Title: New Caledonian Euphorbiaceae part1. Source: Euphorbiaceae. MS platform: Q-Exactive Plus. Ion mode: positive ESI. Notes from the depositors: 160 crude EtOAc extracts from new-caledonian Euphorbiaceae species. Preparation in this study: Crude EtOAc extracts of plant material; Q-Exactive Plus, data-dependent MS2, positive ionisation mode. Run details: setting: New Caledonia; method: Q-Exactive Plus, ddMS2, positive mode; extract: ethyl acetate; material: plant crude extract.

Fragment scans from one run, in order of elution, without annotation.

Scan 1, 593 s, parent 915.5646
475.2135 0.172
531.2404 0.724
532.2446 0.156
535.2349 0.161
548.2427 0.143
549.2513 0.972
550.2556 0.198
577.2458 1.000
578.2484 0.182
591.2619 0.436
592.2655 0.157
608.2642 0.368
609.2717 0.777
637.2668 0.336

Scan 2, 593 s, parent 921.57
475.2127 0.323
476.2151 0.482
535.2354 0.335
536.2398 0.432
547.2343 0.308
548.2401 0.557
549.2490 0.694
550.2557 0.677
582.2423 0.239
594.2448 0.235
607.2548 0.322
608.2611 1.000
609.2667 0.885
610.2712 0.354

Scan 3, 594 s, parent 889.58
503.2451 0.512
504.2493 0.667
516.2492 0.315
522.2639 0.368
531.2403 0.533
532.2435 0.884
533.2480 0.315
549.2493 0.665
550.2545 1.000
551.2592 0.438
560.2387 0.540
592.2648 0.563
609.2711 0.422
610.2752 0.825

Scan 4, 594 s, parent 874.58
459.2180 0.056
460.2228 0.132
461.2270 0.130
462.2339 0.081
520.2433 0.053
533.2557 0.328
534.2592 0.883
535.2623 0.853
536.2654 0.162
592.2697 0.053
593.2748 0.377
594.2794 1.000
595.2831 0.938
596.2859 0.200

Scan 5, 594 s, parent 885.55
475.2097 0.167
501.2313 0.136
503.2478 0.373
519.2446 0.109
531.2413 0.074
535.2303 0.134
546.2266 0.072
547.2352 1.000
548.2412 0.173
549.2510 0.338
575.2295 0.088
579.2652 0.143
607.2567 0.363
608.2642 0.302

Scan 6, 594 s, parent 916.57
475.2103 0.211
531.2405 0.591
532.2443 0.381
535.2361 0.204
549.2511 1.000
550.2542 0.489
577.2457 0.901
578.2498 0.495
591.2618 0.377
592.2664 0.243
608.2639 0.350
609.2713 0.826
610.2752 0.370
637.2655 0.306

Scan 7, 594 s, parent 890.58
504.2491 0.871
505.2529 0.705
522.2641 0.390
532.2437 0.970
533.2472 0.916
549.2484 0.496
550.2534 1.000
551.2579 0.980
560.2386 0.539
561.2409 0.547
592.2653 0.539
593.2674 0.659
610.2746 0.778
611.2782 0.873

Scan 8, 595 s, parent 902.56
459.2196 0.347
491.1988 0.380
519.2422 1.000
531.2439 0.468
533.2607 0.366
537.2560 0.429
547.2357 0.351
563.2288 0.397
565.2458 0.923
581.2413 0.418
591.2659 0.349
592.2714 0.529
597.2736 0.300
623.2518 0.413

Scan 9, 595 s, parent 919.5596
475.2147 0.372
476.2214 0.160
519.2468 0.219
535.2357 0.487
547.2347 0.477
548.2423 0.225
549.2520 0.683
550.2574 0.150
579.2639 0.251
581.2399 0.250
593.2427 0.143
607.2571 0.611
608.2637 1.000
609.2676 0.179

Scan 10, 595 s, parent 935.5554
253.1339 0.253
491.2087 0.357
492.2145 0.395
503.2412 0.264
519.2454 0.545
537.2113 0.241
551.2315 0.853
552.2347 0.235
563.2262 0.289
564.2338 0.303
565.2457 1.000
581.2394 0.255
595.2502 0.285
623.2523 0.541

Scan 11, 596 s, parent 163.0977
54.0346 0.921
80.0373 0.056
81.0452 0.573
95.0607 0.113
97.0763 0.062
107.0856 0.039
113.9639 0.042
121.0639 0.104
121.0762 0.046
122.0715 1.000
123.0789 0.053
136.0870 0.549
146.0712 0.039
163.0978 0.910

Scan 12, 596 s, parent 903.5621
459.2188 0.590
460.2243 0.396
519.2419 1.000
520.2469 0.503
531.2410 0.905
533.2576 0.840
537.2538 0.618
547.2350 0.515
565.2452 0.782
581.2377 0.369
591.2624 0.488
592.2688 0.907
597.2717 0.574
625.2654 0.436

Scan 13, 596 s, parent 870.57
459.2178 0.168
460.2246 0.075
461.2326 0.035
492.2522 0.041
519.2388 0.096
531.2396 0.069
532.2464 0.045
533.2551 1.000
591.2598 0.030
592.2683 0.345
593.2761 0.926

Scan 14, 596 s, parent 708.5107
57.0707 0.050
383.1406 0.112
439.2035 0.512
440.2068 0.097
495.2661 1.000
496.2695 0.207
551.3289 0.119

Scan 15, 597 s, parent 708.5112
57.0707 0.069
383.1408 0.146
384.1443 0.039
439.2034 0.554
440.2070 0.214
495.2661 1.000
496.2695 0.470
497.2728 0.048
551.3286 0.111
552.3328 0.065

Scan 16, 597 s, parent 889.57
476.2149 0.334
503.2445 0.486
504.2480 0.782
516.2484 0.337
522.2636 0.369
531.2397 0.540
532.2426 0.901
549.2485 0.677
550.2535 1.000
551.2584 0.470
560.2374 0.573
592.2640 0.597
609.2700 0.429
610.2738 0.791

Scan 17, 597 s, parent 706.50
57.0706 0.051
383.1409 0.122
439.2034 0.525
440.2068 0.058
495.2661 1.000
496.2697 0.109
551.3292 0.116

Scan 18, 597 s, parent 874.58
459.2196 0.051
460.2219 0.150
461.2266 0.137
462.2329 0.080
521.2457 0.061
533.2548 0.319
534.2582 0.906
535.2613 0.846
536.2635 0.177
592.2686 0.054
593.2739 0.421
594.2781 1.000
595.2820 0.936
596.2847 0.213

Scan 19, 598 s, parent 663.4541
57.0706 0.131
327.0775 0.099
383.1409 0.471
384.1444 0.038
439.2034 1.000
440.2074 0.086
495.2661 0.978
496.2695 0.104
551.3291 0.032

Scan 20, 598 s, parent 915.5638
475.2103 0.164
476.2187 0.129
531.2394 0.309
535.2331 0.181
548.2403 0.127
549.2498 0.902
550.2520 0.121
577.2449 1.000
578.2489 0.150
591.2602 0.236
608.2628 0.370
609.2700 0.701
610.2751 0.124
637.2656 0.320

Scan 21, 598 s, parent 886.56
475.2106 0.311
485.2328 0.174
503.2443 0.828
515.2443 0.277
521.2585 0.384
531.2387 0.880
547.2330 0.440
548.2392 0.387
549.2490 1.000
550.2561 0.172
559.2331 0.523
591.2595 0.612
608.2614 0.254
609.2697 0.801

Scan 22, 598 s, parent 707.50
57.0700 0.052
383.1401 0.127
439.2026 0.490
440.2064 0.079
495.2652 1.000
496.2687 0.176
551.3276 0.118

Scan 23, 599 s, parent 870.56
459.2169 0.166
460.2239 0.077
461.2320 0.038
492.2516 0.045
519.2380 0.101
531.2388 0.079
532.2449 0.048
533.2541 1.000
591.2586 0.035
592.2672 0.343
593.2750 0.932

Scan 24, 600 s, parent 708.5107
57.0706 0.049
383.1403 0.118
439.2029 0.466
440.2068 0.073
495.2655 1.000
496.2697 0.192
551.3280 0.122

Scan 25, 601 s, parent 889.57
476.2142 0.297
503.2433 0.438
504.2486 0.647
522.2625 0.316
531.2396 0.505
532.2430 0.875
549.2482 0.627
550.2536 1.000
551.2586 0.464
559.2343 0.309
560.2386 0.458
592.2648 0.530
609.2715 0.370
610.2745 0.765

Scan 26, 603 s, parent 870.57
459.2175 0.185
460.2242 0.087
461.2333 0.032
492.2528 0.041
519.2393 0.106
531.2397 0.085
532.2438 0.047
533.2549 1.000
560.2427 0.032
577.2452 0.032
591.2593 0.043
592.2679 0.361
593.2758 0.923

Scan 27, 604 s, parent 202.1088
79.0296 0.032
93.0449 0.064
119.0605 0.033
120.0557 0.187
121.0635 0.043
145.1011 0.042
159.1166 0.041
161.0821 1.000
162.0862 0.052
179.0925 0.056
202.1090 0.134

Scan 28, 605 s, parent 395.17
57.0705 0.034
64.0348 0.044
69.0705 0.035
81.0703 0.040
83.0860 0.035
95.0860 0.031
98.0968 1.000
147.1170 0.030
182.1538 0.170
311.1171 0.569
312.1201 0.032

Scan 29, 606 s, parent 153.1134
59.0610 0.125
68.0500 0.114
70.0657 0.154
71.0607 0.086
83.0606 0.070
85.0764 0.091
95.0606 0.297
109.0761 0.101
110.0715 0.167
111.0801 0.120
111.0917 0.337
112.0872 0.770
136.0868 0.588
153.1131 1.000

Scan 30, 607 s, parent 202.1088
79.0297 0.053
93.0451 0.059
95.0606 0.035
119.0603 0.033
120.0558 0.158
121.0633 0.041
134.0710 0.031
145.1009 0.031
159.1165 0.032
161.0821 1.000
162.0871 0.053
175.0977 0.036
179.0917 0.056
202.1092 0.100

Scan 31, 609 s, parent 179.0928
56.0138 0.268
95.0608 0.282
97.0401 0.181
97.0762 0.031
105.0701 0.031
110.0717 0.091
120.0556 0.056
136.0868 0.117
137.0822 1.000
138.1025 0.116
161.0823 0.031
161.1329 0.072
162.1029 0.047
179.0931 0.156

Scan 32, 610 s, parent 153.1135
59.0611 0.125
68.0499 0.092
70.0658 0.141
71.0610 0.106
85.0764 0.107
95.0608 0.341
109.0763 0.143
110.0716 0.179
111.0803 0.143
111.0919 0.334
112.0873 0.834
135.0914 0.086
136.0868 0.599
153.1133 1.000

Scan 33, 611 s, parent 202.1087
79.0295 0.071
93.0450 0.045
120.0557 0.186
121.0632 0.045
134.0711 0.043
159.1165 0.036
161.0820 1.000
162.0877 0.035
175.0977 0.030
179.0920 0.056
202.1085 0.159

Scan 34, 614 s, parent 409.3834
69.0704 0.166
81.0704 0.406
95.0859 1.000
107.0859 0.216
109.1015 0.834
121.1012 0.321
123.1170 0.417
135.1166 0.316
137.1324 0.515
149.1322 0.340
161.1331 0.187
163.1481 0.254
177.1639 0.168
203.1792 0.173

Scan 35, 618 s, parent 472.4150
57.0705 0.095
58.0294 0.253
71.0861 0.088
81.0703 0.277
95.0858 0.170
105.0702 0.086
109.1013 0.086
147.1169 0.114
159.1166 0.159
161.1326 0.086
395.3679 0.120
454.4043 0.995
455.4072 0.251
472.4149 1.000

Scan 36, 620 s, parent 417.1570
57.0705 0.010
63.8946 0.032
63.8983 0.108
69.0705 0.011
93.0704 0.010
98.0967 0.235
150.0674 0.033
151.0754 0.089
153.0540 0.056
182.1540 0.115
191.1066 0.031
236.0104 0.038
385.2339 0.016
417.1568 1.000

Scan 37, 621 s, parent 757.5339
63.8923 0.125
63.8961 0.044
217.1577 0.060
299.1611 1.000
300.1653 0.052
317.1709 0.074
481.3661 0.077
757.5364 0.119

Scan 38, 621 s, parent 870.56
459.2168 0.191
460.2236 0.073
461.2316 0.030
492.2511 0.041
519.2373 0.095
520.2438 0.035
531.2389 0.077
532.2440 0.043
533.2539 1.000
577.2442 0.038
591.2586 0.040
592.2670 0.342
593.2747 0.572

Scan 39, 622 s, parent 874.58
459.2157 0.053
460.2208 0.181
461.2265 0.181
462.2327 0.097
521.2469 0.073
533.2540 0.352
534.2574 1.000
535.2609 0.968
536.2627 0.203
592.2687 0.078
593.2720 0.407
594.2773 0.831
595.2817 0.696
596.2841 0.141

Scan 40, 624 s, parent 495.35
208.8832 0.155
226.8936 0.170
285.8158 0.211
291.8049 0.135
299.1985 0.136
308.8070 0.266
309.8140 0.130
317.2093 0.279
318.7925 0.969
319.7942 0.146
325.8119 0.269
336.8036 1.000
363.7903 0.191
381.8002 0.211

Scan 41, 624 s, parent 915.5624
475.2112 0.153
531.2408 0.427
532.2408 0.112
535.2349 0.130
548.2425 0.119
549.2503 1.000
550.2555 0.192
577.2451 0.619
578.2461 0.117
591.2597 0.299
608.2647 0.267
609.2711 0.702
610.2726 0.106
637.2637 0.264

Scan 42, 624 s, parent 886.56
475.2102 0.368
503.2525 0.197
519.2465 0.181
531.2402 0.304
533.2614 0.219
535.2325 0.304
547.2339 0.783
548.2383 0.569
549.2501 1.000
550.2556 0.199
591.2588 0.186
607.2521 0.344
608.2625 0.736
609.2682 0.308

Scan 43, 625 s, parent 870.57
459.2182 0.177
460.2246 0.080
461.2331 0.035
492.2525 0.044
519.2392 0.099
531.2397 0.077
532.2462 0.050
533.2552 1.000
577.2449 0.032
591.2604 0.034
592.2684 0.344
593.2762 0.542

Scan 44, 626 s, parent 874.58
459.2186 0.055
460.2224 0.162
461.2270 0.159
462.2332 0.088
520.2421 0.054
533.2554 0.350
534.2586 1.000
535.2618 0.923
536.2646 0.206
592.2689 0.064
593.2733 0.355
594.2781 0.788
595.2822 0.662
596.2847 0.149

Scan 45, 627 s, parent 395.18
57.0705 0.041
81.0702 0.043
98.0968 1.000
182.1540 0.175
311.1173 0.529
312.1199 0.035

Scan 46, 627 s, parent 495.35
81.0705 0.070
226.8936 0.071
285.8161 0.203
291.8038 0.066
299.1975 0.065
308.8079 0.220
309.8141 0.131
317.2094 0.260
318.7922 1.000
319.7949 0.133
325.8089 0.165
336.8030 0.817
363.7863 0.092
381.7998 0.077

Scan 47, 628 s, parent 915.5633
475.2113 0.141
531.2387 0.370
532.2411 0.112
535.2331 0.118
548.2421 0.121
549.2494 1.000
550.2535 0.193
577.2445 0.616
578.2477 0.108
591.2590 0.296
592.2678 0.106
608.2621 0.262
609.2703 0.582
637.2670 0.251

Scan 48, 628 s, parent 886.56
475.2101 0.351
476.2135 0.124
519.2447 0.155
531.2408 0.179
533.2612 0.244
535.2311 0.369
547.2341 0.767
548.2383 0.446
549.2494 1.000
550.2536 0.113
593.2374 0.119
607.2560 0.351
608.2612 0.765
609.2685 0.229

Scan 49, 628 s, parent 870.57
459.2184 0.184
460.2250 0.079
461.2329 0.032
492.2532 0.043
519.2397 0.103
531.2406 0.077
532.2464 0.051
533.2559 1.000
577.2466 0.032
591.2609 0.036
592.2690 0.352
593.2769 0.545

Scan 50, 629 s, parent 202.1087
79.0296 0.058
93.0451 0.056
95.0609 0.039
119.0609 0.040
120.0558 0.197
121.0637 0.049
134.0711 0.062
145.1018 0.031
159.1173 0.031
161.0822 1.000
162.0871 0.040
175.0984 0.030
179.0930 0.056
202.1087 0.149

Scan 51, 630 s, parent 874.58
459.2181 0.061
460.2220 0.149
461.2271 0.158
462.2323 0.096
521.2460 0.057
533.2553 0.328
534.2584 1.000
535.2617 0.935
536.2643 0.172
592.2688 0.063
593.2733 0.358
594.2780 0.787
595.2823 0.662
596.2845 0.130

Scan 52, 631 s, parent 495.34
208.8824 0.117
226.8929 0.156
280.8668 0.112
285.8163 0.248
291.8047 0.144
308.8075 0.254
317.2091 0.217
318.7920 1.000
319.7936 0.160
325.8106 0.239
336.8026 0.954
337.8055 0.151
363.7900 0.138
381.7993 0.190

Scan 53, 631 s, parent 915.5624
475.2094 0.148
476.2188 0.117
531.2414 0.259
532.2452 0.149
548.2383 0.095
549.2504 1.000
550.2519 0.134
577.2449 0.609
578.2447 0.135
591.2628 0.225
592.2640 0.095
608.2643 0.261
609.2697 0.577
637.2651 0.189

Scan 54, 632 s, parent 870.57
459.2179 0.186
460.2245 0.083
461.2318 0.033
492.2529 0.049
519.2390 0.097
531.2396 0.079
532.2453 0.058
533.2552 1.000
577.2446 0.030
591.2606 0.041
592.2682 0.347
593.2762 0.557

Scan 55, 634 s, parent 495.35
81.0702 0.175
226.8935 0.118
285.8151 0.184
291.8054 0.177
308.8084 0.223
309.8155 0.073
317.2083 0.123
318.7920 1.000
319.7958 0.129
325.8106 0.168
336.8029 0.915
363.7897 0.150
381.7992 0.107
426.7965 0.139

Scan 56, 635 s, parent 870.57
459.2180 0.187
460.2228 0.089
461.2352 0.036
492.2520 0.041
505.2227 0.034
519.2377 0.124
520.2420 0.037
531.2394 0.119
532.2443 0.060
533.2545 1.000
591.2607 0.052
592.2678 0.325
593.2756 0.557

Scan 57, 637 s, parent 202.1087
79.0296 0.064
93.0452 0.061
119.0609 0.035
120.0558 0.148
121.0635 0.043
134.0714 0.047
161.0822 1.000
162.0870 0.047
175.0981 0.031
179.0926 0.058
202.1089 0.146

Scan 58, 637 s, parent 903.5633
459.2163 0.230
460.2250 1.000
461.2307 0.306
473.2321 0.146
492.2519 0.616
505.2212 0.335
519.2393 0.578
520.2435 0.264
533.2543 0.158
547.2710 0.200
591.2565 0.151
593.2745 0.157
635.2861 0.198
825.5334 0.184

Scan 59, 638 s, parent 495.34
208.8824 0.117
226.8935 0.208
280.8674 0.140
285.8154 0.214
307.7989 0.122
308.8083 0.226
309.8142 0.111
317.2083 0.110
318.7921 1.000
319.7972 0.165
325.8112 0.229
336.8025 0.921
363.7885 0.117
381.7991 0.196

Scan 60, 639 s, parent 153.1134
59.0608 0.090
68.0500 0.078
70.0657 0.175
71.0607 0.090
85.0764 0.114
95.0608 0.266
97.0761 0.075
109.0762 0.089
110.0712 0.164
111.0799 0.149
111.0919 0.309
112.0872 0.852
136.0868 0.589
153.1131 1.000

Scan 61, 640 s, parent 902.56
459.2175 0.300
460.2255 1.000
461.2336 0.164
473.2341 0.232
492.2522 0.694
505.2218 0.342
519.2391 0.670
520.2477 0.202
533.2548 0.228
547.2714 0.231
575.2644 0.163
593.2765 0.151
606.2850 0.169
635.2861 0.220

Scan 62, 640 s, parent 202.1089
68.0501 0.034
79.0296 0.047
93.0451 0.046
120.0559 0.173
121.0637 0.035
134.0714 0.034
161.0822 1.000
162.0872 0.042
175.0979 0.041
179.0931 0.063
202.1090 0.115

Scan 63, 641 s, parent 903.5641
459.2171 0.252
460.2252 1.000
461.2308 0.319
473.2337 0.140
492.2519 0.653
493.2557 0.120
505.2210 0.280
519.2390 0.597
520.2448 0.271
533.2551 0.192
547.2701 0.214
593.2761 0.155
606.2830 0.139
635.2866 0.209

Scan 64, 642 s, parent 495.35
226.8935 0.182
280.8676 0.100
285.8145 0.204
291.8047 0.125
308.8088 0.262
309.8152 0.135
318.7918 0.907
319.7942 0.155
325.8105 0.194
326.8181 0.114
336.8028 1.000
337.8043 0.110
363.7897 0.131
381.8004 0.111

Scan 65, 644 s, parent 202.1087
79.0293 0.034
93.0451 0.068
95.0606 0.032
119.0603 0.034
120.0557 0.171
121.0634 0.046
134.0711 0.039
161.0821 1.000
162.0876 0.056
179.0928 0.063
202.1084 0.171

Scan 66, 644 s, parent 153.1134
59.0609 0.100
68.0499 0.079
70.0657 0.161
71.0610 0.091
85.0763 0.083
95.0608 0.271
97.0761 0.071
109.0764 0.118
110.0715 0.137
111.0804 0.113
111.0918 0.291
112.0872 0.761
136.0867 0.511
153.1132 1.000

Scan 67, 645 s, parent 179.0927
56.0138 0.240
63.9711 0.086
63.9750 0.076
95.0607 0.279
97.0400 0.167
97.0763 0.060
110.0718 0.083
120.0557 0.048
136.0869 0.118
137.0821 1.000
138.1025 0.068
161.0817 0.049
162.1023 0.043
179.0928 0.141

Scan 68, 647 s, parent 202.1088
68.0501 0.034
79.0296 0.066
93.0452 0.063
114.9564 0.032
119.0606 0.035
120.0558 0.184
121.0638 0.046
134.0713 0.039
145.1010 0.034
161.0821 1.000
162.0870 0.055
175.0976 0.035
179.0926 0.056
202.1086 0.170

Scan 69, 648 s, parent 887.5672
459.2188 0.244
460.2245 0.138
473.2329 0.164
487.2484 0.108
515.2443 0.169
533.2548 0.795
534.2590 0.192
575.2602 0.159
592.2667 0.235
593.2758 1.000
594.2766 0.131
827.5466 0.326
828.5414 0.129
887.5679 0.274

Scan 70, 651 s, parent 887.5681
459.2173 0.462
460.2219 0.179
473.2334 0.346
487.2500 0.213
515.2448 0.260
517.2604 0.153
533.2551 0.628
534.2574 0.151
575.2651 0.423
593.2756 0.749
809.5353 0.230
827.5461 1.000
828.5500 0.327
887.5674 0.889

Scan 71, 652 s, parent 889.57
460.2224 0.364
461.2268 0.294
474.2360 0.351
533.2556 0.400
534.2573 0.595
535.2659 0.244
576.2670 0.363
593.2742 0.398
594.2778 0.828
595.2791 0.237
810.5371 0.313
828.5491 1.000
829.5523 0.562
889.5726 0.498

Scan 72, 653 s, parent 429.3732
57.0706 0.150
69.0704 0.080
71.0861 0.108
81.0703 0.084
95.0858 0.078
109.1015 0.085
149.0962 0.040
163.1116 0.132
164.0827 0.125
165.0910 1.000
177.0914 0.121
191.1069 0.097
205.1226 0.116
311.2950 0.119

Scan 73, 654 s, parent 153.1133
59.0610 0.110
70.0657 0.180
71.0610 0.097
85.0765 0.114
95.0607 0.347
97.0762 0.079
109.0761 0.107
110.0715 0.172
111.0803 0.115
111.0919 0.292
112.0873 0.913
126.1024 0.075
136.0868 0.622
153.1132 1.000

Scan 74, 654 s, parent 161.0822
68.0500 0.169
79.0295 0.221
80.0374 0.083
93.0451 0.293
95.0606 0.065
96.0446 0.067
105.0702 0.118
119.0604 0.074
119.0856 0.066
120.0558 0.680
121.0638 0.484
133.0636 0.063
134.0712 0.230
161.0820 1.000

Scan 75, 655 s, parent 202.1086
68.0501 0.031
79.0296 0.058
93.0449 0.055
95.0607 0.031
119.0606 0.048
120.0556 0.157
121.0635 0.044
134.0712 0.044
159.1169 0.035
161.0820 1.000
162.0879 0.052
175.0979 0.036
179.0929 0.052
202.1086 0.130

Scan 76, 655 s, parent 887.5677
459.2173 0.463
473.2343 0.294
515.2437 0.271
533.2556 0.972
534.2599 0.218
549.2505 0.316
575.2650 0.357
592.2654 0.270
593.2765 1.000
609.2749 0.297
809.5353 0.217
827.5466 0.815
828.5428 0.217
887.5654 0.692

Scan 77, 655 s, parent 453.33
187.0368 0.163
208.8831 0.165
226.8937 0.219
285.8161 0.224
287.8313 0.100
291.8052 0.175
308.8076 0.654
309.8159 0.097
318.7920 1.000
325.8108 0.239
326.8179 0.127
336.8028 0.694
363.7914 0.137
381.8002 0.101

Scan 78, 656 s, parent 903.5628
459.2175 0.417
460.2248 1.000
461.2326 0.289
492.2516 0.875
505.2222 0.245
515.2433 0.182
519.2385 0.842
520.2449 0.412
533.2553 0.322
546.2242 0.180
547.2744 0.557
575.2694 0.325
606.2869 0.323
635.2822 0.169

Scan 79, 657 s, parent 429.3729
57.0706 0.198
71.0861 0.111
83.0859 0.050
85.1018 0.047
95.0859 0.112
109.1012 0.045
149.0958 0.123
163.1118 0.144
164.0832 0.125
165.0910 1.000
177.0915 0.106
191.1063 0.090
205.1224 0.091
311.2935 0.168

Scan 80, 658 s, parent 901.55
69.0704 0.047
473.1967 0.051
499.2116 0.240
501.2268 0.054
517.2232 0.221
518.2256 0.057
527.2057 0.055
529.2238 0.228
535.2330 0.064
545.2179 1.000
546.2202 0.170
555.2059 0.081
573.2126 0.251
605.2386 0.109

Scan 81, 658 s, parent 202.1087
68.0500 0.032
79.0295 0.034
93.0452 0.067
119.0604 0.035
120.0557 0.165
121.0635 0.042
134.0710 0.052
161.0821 1.000
162.0891 0.045
179.0925 0.057
202.1086 0.135

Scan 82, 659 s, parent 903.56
63.9723 0.260
460.2245 0.334
492.2526 0.310
499.2132 0.156
500.2169 0.219
518.2276 0.278
519.2374 0.420
520.2470 0.144
530.2249 0.245
533.2568 0.144
545.2177 0.565
546.2211 1.000
547.2093 0.264
574.2150 0.253

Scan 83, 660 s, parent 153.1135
59.0610 0.117
68.0501 0.120
70.0658 0.142
71.0608 0.090
85.0764 0.129
95.0608 0.372
109.0765 0.132
110.0716 0.175
111.0806 0.111
111.0920 0.283
112.0873 0.882
122.0712 0.098
136.0869 0.578
153.1133 1.000
